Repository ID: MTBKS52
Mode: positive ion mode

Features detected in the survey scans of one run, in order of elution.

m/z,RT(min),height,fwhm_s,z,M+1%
143.959,2.42,9.1e0,4,-,-
143.069,2.42,8.1e0,2,-,-
215.138,2.43,3.6e1,4,-,-
314.184,2.43,1.6e1,3,-,-
111.985,2.43,9.1e0,4,-,-
169.050,2.44,4.5e1,3,-,-
187.065,2.44,3.0e1,3,-,-
145.932,2.44,1.3e1,6,-,-
375.200,2.45,1.8e1,3,-,-
112.965,2.49,1.1e1,4,-,-
130.968,2.49,4.8e1,8,-,-
452.172,2.49,3.7e1,4,-,-
113.967,2.50,4.9e1,11,-,-
116.074,2.50,2.0e1,3,-,-
112.015,2.51,9.1e0,4,-,-
102.020,2.51,8.1e0,5,-,-
746.385,2.56,2.8e1,7,-,-
166.796,2.56,1.7e1,3,-,-
398.150,2.58,2.9e1,5,-,-
395.147,2.58,1.3e1,3,-,-
344.081,2.59,4.1e1,4,-,-
311.127,2.60,4.8e1,3,-,-
338.104,2.60,3.5e1,4,-,-
145.937,2.60,1.3e1,3,-,-
215.139,2.62,1.6e1,3,-,-
369.997,2.64,5.5e1,4,-,-
114.972,2.64,1.4e1,8,-,-
155.036,2.65,5.1e1,3,-,-
422.164,2.65,4.3e1,3,-,-
186.959,2.65,2.8e1,15,-,-
382.170,2.66,3.5e1,4,-,-
195.121,2.66,3.4e1,4,-,-
227.110,2.66,3.1e1,3,-,-
157.133,2.66,1.2e1,6,-,-
375.221,2.66,1.0e1,5,-,-
242.102,2.70,3.4e1,4,-,-
100.510,2.71,1.1e1,8,-,-
272.166,2.71,1.8e1,3,-,-
405.147,2.72,2.8e1,5,-,-
186.956,2.72,2.1e1,5,-,-
201.123,2.73,3.4e1,4,-,-
173.131,2.73,3.3e1,3,-,-
132.104,2.73,2.6e1,2,-,-
114.975,2.73,1.1e1,8,-,-
156.971,2.73,9.1e0,7,-,-
158.085,2.75,3.1e1,7,-,-
331.197,2.75,2.4e1,4,-,-
247.115,2.75,2.0e1,4,-,-
158.004,2.76,1.8e1,11,-,-
333.182,2.76,1.1e1,4,-,-
141.961,2.77,3.9e1,30,-,-
316.186,2.77,1.5e1,5,-,-
331.207,2.77,2.0e1,4,-,-
112.074,2.77,1.1e1,3,-,-
171.030,2.78,1.2e1,5,-,-
358.215,2.78,9.1e0,3,-,-
128.952,2.79,3.7e1,12,-,-
322.215,2.79,3.3e1,5,-,-
157.136,2.79,1.5e1,2,-,-
288.198,2.80,2.1e1,4,-,-
114.971,2.81,1.3e1,5,-,-
113.965,2.83,5.6e1,8,-,-
346.195,2.83,2.5e1,5,-,-
128.955,2.86,4.2e1,15,-,-
132.105,2.87,4.7e1,3,-,-
143.958,2.87,8.1e0,7,-,-
112.018,2.88,9.2e0,4,-,-
344.185,2.91,2.6e1,3,-,-
470.147,2.91,2.2e1,4,-,-
488.157,2.91,1.3e1,2,-,-
114.976,2.91,1.3e1,4,-,-
111.020,2.92,2.0e1,7,-,-
113.964,2.93,3.8e1,3,-,-
314.185,2.93,3.4e1,3,-,-
145.925,2.93,8.5e0,8,-,-
135.101,2.93,3.8e1,4,-,-
388.220,2.94,1.7e1,2,-,-
110.018,2.96,9.1e0,9,-,-
143.966,2.96,9.1e0,3,-,-
334.178,2.98,9.8e0,4,-,-
432.219,2.98,9.1e0,3,-,-
166.094,2.98,8.8e0,6,-,-
114.972,2.99,1.0e1,8,-,-
132.103,3.00,9.9e0,4,-,-
246.158,3.01,9.1e0,3,-,-
302.214,3.04,4.8e1,3,-,-
111.022,3.04,2.3e1,12,-,-
171.995,3.05,9.1e0,6,-,-
113.966,3.06,4.9e1,13,-,-
197.997,3.07,2.9e1,3,-,-
450.160,3.08,2.5e1,4,-,-
360.209,3.08,1.4e1,3,-,-
114.969,3.09,9.1e0,4,-,-
331.197,3.09,1.6e1,4,-,-
130.968,3.10,4.3e1,11,-,-
128.955,3.10,3.0e1,3,-,-
334.147,3.10,8.1e0,5,-,-
116.071,3.11,1.7e1,9,-,-
265.158,3.13,5.0e1,3,-,-
361.212,3.13,1.5e1,3,-,-
